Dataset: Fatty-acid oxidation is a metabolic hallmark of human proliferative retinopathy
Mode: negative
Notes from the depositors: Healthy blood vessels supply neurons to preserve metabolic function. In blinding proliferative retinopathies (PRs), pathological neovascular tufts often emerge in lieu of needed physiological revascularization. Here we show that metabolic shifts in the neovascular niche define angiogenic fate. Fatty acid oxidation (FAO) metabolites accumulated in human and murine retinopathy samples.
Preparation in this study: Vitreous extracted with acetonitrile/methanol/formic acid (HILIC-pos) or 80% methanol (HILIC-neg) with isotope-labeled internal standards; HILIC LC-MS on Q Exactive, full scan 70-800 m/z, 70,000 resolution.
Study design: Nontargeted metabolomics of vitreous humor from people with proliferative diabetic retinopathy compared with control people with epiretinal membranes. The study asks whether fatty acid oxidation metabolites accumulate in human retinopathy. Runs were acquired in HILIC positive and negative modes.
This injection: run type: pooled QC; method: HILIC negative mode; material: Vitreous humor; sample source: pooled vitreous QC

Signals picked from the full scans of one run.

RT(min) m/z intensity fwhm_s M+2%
2.68 130.087 1.5e6 4 -
2.68 119.017 7.9e5 5 -
2.68 247.041 6.4e5 30 -
2.68 125.018 4.2e5 6 -
2.68 201.026 2.4e5 42 -
2.68 76.970 1.4e6 2 -
2.68 253.021 1.3e6 35 -
2.68 287.044 1.7e5 17 -
2.68 110.993 1.4e5 3 -
2.68 485.313 1.4e5 6 -
2.69 212.086 5.8e5 37 -
2.69 116.067 2.7e5 3 -
2.69 180.053 1.3e5 3 -
2.70 267.036 4.6e5 38 -
2.70 71.014 2.3e5 7 -
2.70 353.201 1.4e5 3 -
2.70 351.221 1.4e5 3 -
2.70 281.249 1.4e5 3 -
2.70 84.009 1.3e5 11 -
2.71 117.069 2.6e5 6 -
2.71 212.061 2.6e5 2 -
2.71 356.175 1.4e5 4 -
2.71 296.135 5.2e5 7 -
2.71 337.206 2.6e5 3 -
2.72 76.970 1.3e6 3 -
2.72 290.037 6.8e5 6 -
2.72 274.060 2.4e5 12 -
2.72 145.014 1.8e5 28 -
2.72 141.011 1.4e5 11 -
2.72 73.089 1.5e5 4 -
2.72 100.533 1.3e5 5 -
2.73 156.064 1.9e5 6 -
2.73 342.159 1.1e6 6 -
2.73 328.144 1.5e6 7 -
2.73 170.080 4.0e5 7 -
2.73 280.078 2.3e5 6 -
2.74 212.061 2.4e5 4 -
2.74 255.133 6.5e5 4 -
2.74 90.986 5.4e5 7 -
2.74 304.053 3.6e5 7 -
2.74 309.174 2.8e5 4 -
2.74 256.236 1.6e5 14 -
2.75 238.067 1.4e5 6 -
2.75 307.195 2.5e5 3 -
2.75 316.117 1.6e5 9 -
2.75 170.960 1.3e5 3 -
2.76 353.213 1.2e6 3 -
2.76 244.065 4.4e5 4 -
2.76 295.159 1.4e5 2 -
2.76 312.987 1.4e5 3 -
2.77 142.020 1.6e6 4 -
2.77 175.035 2.5e5 11 -
2.77 141.011 2.3e5 3 -
2.77 146.966 2.1e5 9 -
2.77 76.970 1.2e6 2 -
2.77 127.001 9.1e5 3 -
2.77 211.065 3.9e5 32 -
2.77 250.108 1.6e5 12 -
2.77 114.056 2.6e5 1 -
2.78 293.180 7.4e5 3 -
2.78 211.010 1.8e5 19 -
2.78 351.094 2.5e5 16 -
2.78 365.110 1.8e5 8 -
2.78 383.120 1.6e5 7 -
2.79 212.092 1.3e5 15 -
2.79 201.989 2.3e5 39 -
2.79 291.102 1.8e5 9 -
2.80 271.085 1.1e6 30 -
2.80 212.061 1.8e5 4 -
2.80 105.989 1.5e5 19 -
2.80 120.425 1.3e5 4 -
2.81 76.970 1.0e6 4 -
2.81 119.017 8.4e5 5 -
2.81 208.069 6.3e5 53 -
2.81 158.912 4.5e5 46 -
2.81 177.047 3.7e5 42 -
2.81 205.054 2.3e5 25 -
2.81 233.046 2.2e5 6 -
2.81 247.062 1.6e5 4 -
2.81 141.012 4.3e5 2 -
2.81 157.033 2.0e5 40 -
2.81 99.006 1.1e6 4 -
2.81 102.056 8.8e5 2 -
2.81 141.012 3.2e5 1 -
2.81 117.001 2.0e5 42 -
2.82 265.148 1.4e6 4 5
2.82 175.036 2.8e5 12 -
2.82 432.265 2.0e5 9 -
2.82 209.073 1.8e5 9 -
2.82 202.054 1.3e5 11 -
2.83 220.065 2.0e5 16 -
2.83 212.067 5.4e5 10 -
2.84 459.313 1.9e5 6 -
2.84 182.021 1.3e5 10 -
2.84 251.132 1.9e5 2 -
2.84 334.144 1.7e5 8 -
2.84 263.107 1.6e5 8 -
2.84 243.030 1.3e5 2 -
2.84 257.070 4.0e5 4 -
2.84 497.313 1.6e5 3 -
2.85 493.318 3.1e5 6 -
2.85 416.270 3.1e5 9 -
2.85 267.091 2.3e5 15 -
2.85 175.051 2.2e5 4 -
2.85 475.307 2.0e5 7 -
2.85 136.991 1.8e5 12 -
2.85 461.291 1.3e5 5 -
2.85 89.024 1.4e6 2 -
2.85 433.297 1.1e6 10 -
2.85 176.984 5.6e5 17 -
2.85 209.066 5.3e5 53 -
2.85 494.302 4.4e5 10 -
2.85 448.260 1.6e5 6 -
2.86 99.006 1.6e6 3 -
2.86 94.981 1.3e6 5 -
2.86 141.011 9.7e5 3 -
2.86 100.934 5.8e5 20 -
2.86 160.912 4.1e5 52 -
2.86 100.497 2.0e5 6 -
2.86 71.014 1.5e5 3 -
2.86 195.051 3.1e5 15 -
2.86 85.027 1.7e5 6 -
2.87 192.070 4.6e5 40 -
2.87 390.255 3.0e5 9 -
2.87 463.307 2.6e5 8 -
2.87 143.035 1.3e5 5 -
2.87 156.064 1.3e5 3 -
2.87 103.059 1.3e5 2 -
2.87 119.017 6.2e5 14 -
2.87 178.087 2.3e5 27 -
2.87 506.302 1.6e5 8 -
2.87 289.073 1.5e5 9 -
2.87 554.372 1.3e5 6 -
2.88 184.059 7.4e5 6 -
2.88 169.017 2.7e5 14 -
2.88 420.265 1.4e5 6 -
2.88 83.011 1.3e5 4 -
2.89 406.250 1.8e5 5 -
2.89 339.200 2.4e5 4 -
2.89 467.302 2.0e5 7 -
2.89 673.378 1.3e5 4 -
2.90 499.329 2.9e5 5 -
2.90 508.317 2.8e5 8 -
2.90 141.006 2.2e5 4 -
2.90 115.059 1.9e5 5 -
2.90 196.059 1.3e6 7 -
2.90 525.344 6.3e5 11 -
2.90 225.080 3.0e5 28 -
2.90 537.343 2.9e5 7 -
2.90 174.059 2.5e5 15 -
2.90 482.302 2.2e5 7 -
2.90 481.318 1.9e5 5 -
2.90 551.359 1.9e5 6 -
2.90 304.170 1.4e5 1 -
2.91 512.331 3.7e5 6 -
2.91 253.075 3.4e5 19 -
2.91 468.286 2.8e5 12 -
2.91 83.011 2.2e5 3 -
2.91 235.112 1.9e5 8 -
2.91 306.149 1.4e5 7 -
2.91 299.006 1.3e5 6 -
2.91 581.371 1.3e5 8 -
2.91 141.011 1.6e6 4 -
2.91 194.053 3.9e5 18 -
2.91 414.255 2.9e5 9 -
2.91 175.036 2.4e5 7 -
2.91 297.147 1.9e5 3 -
2.91 435.276 1.9e5 7 -
2.91 175.051 1.9e5 4 -
2.91 235.018 1.8e5 4 -
2.91 293.176 1.3e5 1 -
2.91 365.223 3.7e5 7 -
2.91 408.284 2.9e5 7 -
2.91 387.229 2.7e5 3 -
2.91 492.286 2.7e5 6 -
2.91 246.981 2.2e5 11 -
2.91 71.014 1.6e5 2 -
2.91 391.238 1.4e5 9 -
2.91 109.004 1.4e5 8 -
2.91 197.063 1.3e5 2 -
2.92 305.225 1.6e6 3 -
2.92 299.117 6.3e5 14 -
2.92 311.169 5.5e5 4 -
2.92 325.185 5.1e5 4 8
2.92 486.315 1.3e5 4 -
2.92 317.021 2.6e5 12 -
2.92 526.346 2.0e5 7 -
2.92 278.062 1.7e5 2 -
2.92 360.065 1.5e5 2 -
2.93 116.072 8.5e5 2 -
2.94 303.005 2.4e5 11 -
2.94 328.985 1.6e5 1 -
2.94 148.999 1.6e5 6 -
2.94 312.172 1.3e5 3 -
2.96 127.051 4.8e5 8 -
2.96 297.153 1.8e5 3 -
2.97 116.072 7.7e5 6 -
2.97 209.055 2.3e5 4 -
2.97 293.176 2.0e5 1 -
2.97 467.011 1.4e5 2 -
2.97 82.003 1.3e5 2 -
2.97 149.047 2.3e5 4 -
2.98 141.008 3.9e5 10 -
2.98 150.040 2.4e5 3 -
2.98 71.014 1.9e5 1 -
2.98 360.116 1.4e5 2 -
2.99 394.053 3.4e5 5 -
2.99 476.056 2.5e5 3 -
2.99 202.052 1.8e5 3 -
2.99 232.043 1.6e5 3 -
2.99 142.023 4.6e5 3 -
2.99 331.000 1.8e5 8 -
2.99 701.027 1.4e5 1 -
3.00 599.381 1.3e5 1 -
3.00 231.050 2.4e5 4 -
3.01 171.139 1.9e5 3 -
3.01 312.050 3.9e5 4 -
3.02 230.997 1.4e5 2 -
3.03 385.008 2.6e5 4 -
3.03 493.088 1.3e5 5 -
3.04 266.067 2.7e5 3 -
3.04 147.045 4.3e5 6 -
3.04 239.129 4.2e5 4 -
3.04 112.986 3.8e5 4 -
3.04 508.317 1.7e5 2 -
3.04 201.026 1.5e5 9 -
3.05 212.066 4.5e5 2 -
3.05 249.977 1.9e5 2 -
3.05 399.024 1.6e5 2 -
3.05 218.080 2.1e5 2 -
3.05 328.985 1.9e5 1 -
3.05 142.026 1.4e5 5 -
3.05 328.078 1.1e6 6 -
3.05 492.084 5.4e5 5 -
3.05 574.088 3.4e5 4 -
3.05 278.154 1.7e5 3 -
3.07 410.081 7.3e5 6 -
3.08 182.082 4.0e5 6 -
3.08 526.346 1.9e5 3 -
3.08 135.031 1.7e5 3 -
3.08 182.013 1.3e5 8 -
3.08 281.249 4.1e5 4 -
3.08 447.272 1.6e5 4 -
3.09 189.003 7.8e5 3 -
3.09 142.023 5.6e5 3 -
3.09 365.268 4.2e5 5 -
3.09 605.041 2.9e5 3 -
3.09 269.010 2.3e5 1 -
3.09 173.093 1.5e5 6 -
3.09 212.089 1.5e5 3 -
3.09 286.105 2.7e5 1 -
3.09 212.066 3.3e5 2 -
3.09 279.233 1.3e5 3 -
3.10 141.006 5.6e5 1 -
3.10 107.050 3.0e5 2 -
3.10 334.144 1.8e5 1 -
3.10 212.055 2.6e5 3 -
3.10 278.031 1.5e5 3 -
3.11 212.064 4.8e5 3 -
3.11 463.307 3.2e5 1 -
3.11 214.079 1.5e5 1 -
3.11 482.302 1.5e5 3 -
3.12 264.016 2.1e5 2 -
3.12 171.047 4.1e5 5 -
3.12 130.051 2.7e5 6 -
3.12 277.028 1.3e6 57 -
3.12 224.057 3.1e5 4 -
3.13 214.079 2.1e5 4 -
3.13 252.047 7.6e5 7 -
3.13 236.093 4.1e5 3 -
3.13 307.098 3.8e5 3 -
3.13 419.239 1.8e5 4 -
3.14 416.053 1.0e6 7 -
3.14 203.002 4.3e5 3 -
3.14 253.075 3.6e5 3 -
3.14 178.088 1.6e5 3 -
3.14 374.015 1.3e5 4 -
3.14 334.050 1.1e6 7 -
3.14 619.022 4.8e5 19 -
3.14 223.009 2.6e5 2 -
3.14 293.176 1.9e5 5 -
3.15 580.060 5.9e5 3 -
3.15 498.056 5.8e5 6 -
3.15 337.236 5.3e5 4 -
3.15 130.087 3.1e5 6 -
3.15 662.064 2.8e5 4 -
3.15 286.105 2.2e5 4 -
3.15 205.054 1.9e5 2 -
3.15 486.316 1.8e5 3 -
3.15 267.091 1.8e5 2 -
3.15 119.035 2.0e5 2 -
3.16 212.086 3.8e5 3 -
3.16 504.996 1.9e5 2 -
3.16 305.000 1.4e5 3 -
3.17 140.963 5.1e5 30 -
3.17 141.069 4.1e5 7 -
3.18 359.032 9.9e5 37 -
3.18 292.011 1.9e5 2 -
3.18 605.041 3.5e5 2 -
3.19 101.024 2.6e5 2 -
3.19 212.083 3.5e5 2 -
3.19 359.148 2.2e5 1 -
3.19 142.022 7.0e5 3 -
3.19 592.029 2.3e5 5 -
3.19 271.061 2.1e5 5 -
3.19 406.250 2.0e5 2 -
3.19 374.015 1.6e5 6 -
3.20 277.145 6.2e5 6 -
3.20 212.064 3.9e5 5 -
3.20 144.024 3.0e5 2 -
3.20 467.302 2.9e5 2 -
3.20 173.987 7.1e5 4 -
3.20 346.019 5.4e5 17 -
3.20 243.160 5.2e5 7 -
3.20 325.164 1.8e5 3 -
3.20 306.018 1.5e5 13 -
3.21 420.266 1.7e5 3 -
3.22 136.992 2.9e5 2 -
3.22 225.024 6.5e5 30 -
3.22 87.009 2.2e5 1 -
3.22 82.003 2.0e5 3 -
3.22 143.991 2.0e5 8 -
3.22 339.050 1.8e5 10 -
3.22 456.017 1.7e5 3 -
3.23 140.990 2.3e5 4 -
3.23 399.024 1.9e5 2 -
3.23 413.004 1.9e5 2 -
3.23 205.160 1.6e5 4 -
3.24 523.038 5.2e5 19 -
3.24 212.083 2.8e5 4 -
3.25 110.976 2.9e5 3 -
3.25 70.340 2.3e5 7 -
3.25 199.171 2.2e5 3 -
3.25 278.154 1.6e5 4 -
3.25 257.046 1.1e6 60 -
3.25 122.022 3.2e5 8 -
3.26 211.059 1.7e6 6 -
3.26 195.051 2.3e5 3 -
3.26 375.065 2.3e5 3 -
3.26 293.062 1.4e5 5 -
3.26 716.045 6.3e5 12 -
3.26 212.064 4.4e5 7 -
3.27 389.031 1.0e6 40 -
3.27 574.995 5.1e5 29 -
3.27 253.075 4.0e5 2 -
3.27 161.987 3.4e5 4 -
3.27 223.032 2.7e5 2 -
3.27 434.299 2.2e5 1 -
3.27 467.011 1.8e5 1 -
3.27 334.144 1.8e5 2 -
3.28 649.032 3.1e5 2 -
3.29 203.083 1.4e6 6 -
3.29 285.086 5.7e5 6 -
3.29 457.069 1.8e5 1 -
3.29 158.912 2.2e5 7 -
3.30 82.003 2.3e5 2 -
3.30 307.068 2.0e5 3 -
3.30 381.010 1.9e5 2 -
3.30 165.042 9.8e5 5 -
3.30 115.040 1.7e6 6 -
3.30 169.017 2.8e5 6 -
3.30 204.086 2.1e5 3 -
3.30 449.092 1.8e5 3 -
3.31 410.988 4.5e5 29 -
3.31 435.276 2.5e5 3 -
3.31 481.318 2.0e5 4 -
3.31 691.388 1.8e5 3 -
3.31 116.972 1.7e5 4 -
3.31 361.050 1.7e5 2 -
3.32 197.043 1.0e6 6 -
3.32 305.042 4.0e5 13 -
3.32 553.037 5.5e5 22 -
3.32 283.264 3.0e5 2 -
3.33 212.086 3.6e5 12 -
3.33 214.082 2.3e5 4 -
3.33 144.012 4.3e5 5 -
3.33 188.002 2.9e5 4 -
3.33 339.050 1.8e5 8 -
3.34 225.080 3.5e5 2 -
3.34 390.255 2.5e5 2 -
3.34 526.347 1.9e5 2 -
3.34 399.024 1.7e5 3 -
3.35 139.979 2.0e5 7 -
3.36 264.016 2.2e5 2 -
3.36 291.007 1.5e6 52 -
3.36 373.011 1.3e6 52 -
3.36 591.026 1.2e6 30 -
3.36 656.999 4.7e5 14 -
3.36 408.284 3.2e5 4 -
3.36 467.302 2.7e5 3 -
3.36 177.047 2.3e5 2 -
3.37 209.004 1.0e6 54 -
3.37 635.043 3.9e5 6 -
3.37 128.005 2.9e5 6 -
3.37 299.006 2.4e5 6 -
3.37 178.087 2.3e5 3 -
3.37 171.027 2.1e5 3 -
3.37 216.031 1.8e5 2 -
3.37 246.981 1.8e5 8 -
3.38 199.170 1.7e5 5 -
